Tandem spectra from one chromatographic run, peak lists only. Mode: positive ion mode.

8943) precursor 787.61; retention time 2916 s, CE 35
strong (>30%): 504.42 505.16 522.37 523.38 614.40 645.42 646.18 647.09 755.32
medium (5-30%): 277.43 331.24 445.54 537.11 754.31

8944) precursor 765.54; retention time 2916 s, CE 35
strong (>30%): 585.44 586.46
medium (5-30%): 462.97 491.14 493.86 501.63 504.48 547.67 567.26 568.49 655.18 687.46 729.97 748.21

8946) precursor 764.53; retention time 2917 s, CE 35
strong (>30%): 585.36
medium (5-30%): 335.32 567.44 729.24
weak (<5%): 307.26

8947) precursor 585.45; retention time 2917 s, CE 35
strong (>30%): 493.42 567.42
medium (5-30%): 307.24 309.41 335.25 369.50 461.40 473.39 475.41 487.40 501.36 511.37 515.30 549.36

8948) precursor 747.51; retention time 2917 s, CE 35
strong (>30%): 585.43 729.36
medium (5-30%): 450.78 583.52 675.32 693.46
weak (<5%): 475.37 557.74 566.61 609.54 625.57 627.05 711.74 730.43

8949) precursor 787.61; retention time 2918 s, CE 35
strong (>30%): 504.39 522.42 614.46 645.98 646.62 755.18
medium (5-30%): 276.72 290.00 469.13 470.29 502.32 505.49 506.90 507.54

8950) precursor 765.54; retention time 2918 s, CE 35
strong (>30%): 585.39 586.42
medium (5-30%): 335.34 511.52 540.19 567.36 568.32 729.26
weak (<5%): 321.36 336.69 475.36 514.82 515.55 747.84

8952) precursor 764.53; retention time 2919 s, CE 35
strong (>30%): 585.41
medium (5-30%): 335.34 567.48 729.18
weak (<5%): 307.32

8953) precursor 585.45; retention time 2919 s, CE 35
strong (>30%): 493.43 567.39
medium (5-30%): 309.17 337.23 369.35 461.46 475.41 487.38 501.40 511.42 515.31 529.46 549.44
weak (<5%): 355.31

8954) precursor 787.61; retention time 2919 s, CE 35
strong (>30%): 504.35 505.32 506.28 522.32 614.47 645.37 754.22
medium (5-30%): 445.08 507.12 523.24 525.26 646.24 755.23 768.52

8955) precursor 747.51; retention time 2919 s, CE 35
strong (>30%): 585.37 729.32
medium (5-30%): 405.18 409.16 506.69 567.54 583.44 627.53 669.34 693.28 711.28 730.12
weak (<5%): 600.66 651.37

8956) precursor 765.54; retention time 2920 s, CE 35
strong (>30%): 585.43 586.46
medium (5-30%): 335.14 567.33 568.34
weak (<5%): 273.30 307.25 336.26 337.46 729.22 730.19

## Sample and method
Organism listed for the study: Spinacia oleracea
Acquired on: LTQ-FT (Thermo Fisher Scientific)
Sample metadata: organism: Spinacia oleracea; cultivar: Nihon; tissue: leaf
Title: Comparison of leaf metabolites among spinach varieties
